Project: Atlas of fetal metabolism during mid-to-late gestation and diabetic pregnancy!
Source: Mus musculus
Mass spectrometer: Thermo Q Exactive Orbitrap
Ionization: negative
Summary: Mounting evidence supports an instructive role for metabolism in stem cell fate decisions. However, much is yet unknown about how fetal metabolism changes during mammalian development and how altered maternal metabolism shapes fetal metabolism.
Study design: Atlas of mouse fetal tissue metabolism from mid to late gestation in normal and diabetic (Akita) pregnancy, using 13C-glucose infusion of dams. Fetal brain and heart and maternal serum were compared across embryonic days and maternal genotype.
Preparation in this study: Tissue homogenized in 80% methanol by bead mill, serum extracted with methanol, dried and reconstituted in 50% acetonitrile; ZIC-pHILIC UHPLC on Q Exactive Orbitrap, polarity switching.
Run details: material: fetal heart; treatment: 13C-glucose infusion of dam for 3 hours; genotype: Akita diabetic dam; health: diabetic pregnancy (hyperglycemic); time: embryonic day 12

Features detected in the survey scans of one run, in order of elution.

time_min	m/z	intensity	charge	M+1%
6.69	361.973	2.4e4	-	-
6.69	226.008	2.3e4	-	-
6.69	286.911	2.0e4	-	-
6.74	225.064	2.3e5	-	-
6.74	220.057	2.2e5	1	21
6.74	250.092	1.5e5	-	-
6.74	320.075	1.5e5	1	13
6.74	288.991	1.4e5	-	-
6.74	290.087	1.2e5	-	-
6.74	283.112	1.1e5	1	22
6.74	160.060	8.9e4	-	-
6.74	373.097	8.4e4	-	-
6.74	326.063	7.2e4	-	-
6.74	251.095	5.1e4	-	-
6.74	253.102	4.9e4	-	-
6.74	285.044	4.8e4	-	-
6.74	224.011	4.8e4	-	-
6.74	209.029	4.0e4	-	-
6.74	176.055	2.8e4	-	-
6.74	381.083	2.4e4	-	-
6.74	457.143	2.2e4	-	-
6.74	247.081	1.6e4	-	-
6.79	187.090	2.5e5	-	-
6.79	249.055	2.2e5	1	29
6.79	176.008	1.8e5	-	-
6.79	401.092	1.5e5	1	24
6.79	250.049	1.4e5	-	-
6.79	290.989	1.4e5	-	-
6.79	371.135	1.0e5	1	28
6.79	189.086	9.3e4	-	-
6.79	321.048	7.7e4	-	-
6.79	161.007	6.8e4	-	-
6.79	216.029	6.7e4	-	-
6.79	192.050	6.0e4	-	-
6.79	72.008	5.8e4	-	-
6.79	377.155	3.9e4	-	-
6.79	216.049	3.9e4	-	-
6.79	245.029	3.5e4	-	-
6.79	118.064	3.4e4	-	-
6.79	252.065	3.4e4	-	-
6.79	311.107	3.0e4	-	-
6.79	370.138	2.9e4	-	-
6.79	405.149	2.7e4	-	-
6.79	186.087	2.6e4	-	-
6.79	274.176	2.4e4	-	-
6.79	233.065	1.6e4	-	-
6.85	300.128	1.8e5	-	-
6.85	385.114	1.7e5	1	19
6.85	399.129	1.1e5	1	32
6.85	485.280	9.7e4	-	-
6.85	249.046	8.1e4	-	-
6.85	377.128	8.0e4	-	-
6.85	184.080	7.2e4	-	-
6.85	391.107	6.6e4	-	-
6.85	195.080	6.0e4	-	-
6.85	384.118	4.9e4	-	-
6.85	244.066	4.5e4	-	-
6.85	257.053	4.4e4	-	-
6.85	308.116	3.8e4	-	-
6.85	391.134	3.0e4	-	-
6.85	172.956	2.6e4	-	-
6.85	344.090	2.5e4	-	-
6.85	206.045	2.3e4	-	-
6.85	172.039	2.1e4	-	-
6.85	355.104	1.9e4	-	-
6.90	181.964	2.3e5	-	-
6.90	272.061	1.7e5	-	-
6.90	201.070	1.4e5	-	-
6.90	239.076	1.2e5	-	-
6.90	413.109	1.1e5	-	-
6.90	435.133	9.6e4	-	-
6.90	189.075	8.2e4	-	-
6.90	360.085	7.4e4	-	-
6.90	198.060	6.6e4	-	-
6.90	256.048	5.2e4	-	-
6.90	299.023	5.2e4	-	-
6.90	190.533	4.2e4	-	-
6.90	177.039	4.0e4	-	-
6.90	376.064	3.9e4	-	-
6.90	300.119	3.5e4	-	-
6.90	408.133	3.3e4	-	-
6.90	407.130	3.3e4	-	-
6.90	139.005	2.2e4	-	-
6.96	521.030	2.0e5	-	-
6.96	179.033	1.8e5	-	-
6.96	298.113	1.7e5	-	-
6.96	337.089	1.4e5	-	-
6.96	223.049	1.2e5	-	-
6.96	206.008	1.0e5	-	-
6.96	282.050	9.4e4	-	-
6.96	375.113	9.0e4	-	-
6.96	218.032	8.1e4	-	-
6.96	427.124	7.5e4	-	-
6.96	585.122	7.3e4	-	-
6.96	396.016	6.9e4	-	-
6.96	205.070	6.7e4	-	-
6.96	304.133	6.0e4	-	-
6.96	297.971	5.5e4	-	-
6.96	286.976	5.3e4	-	-
6.96	369.119	4.1e4	-	-
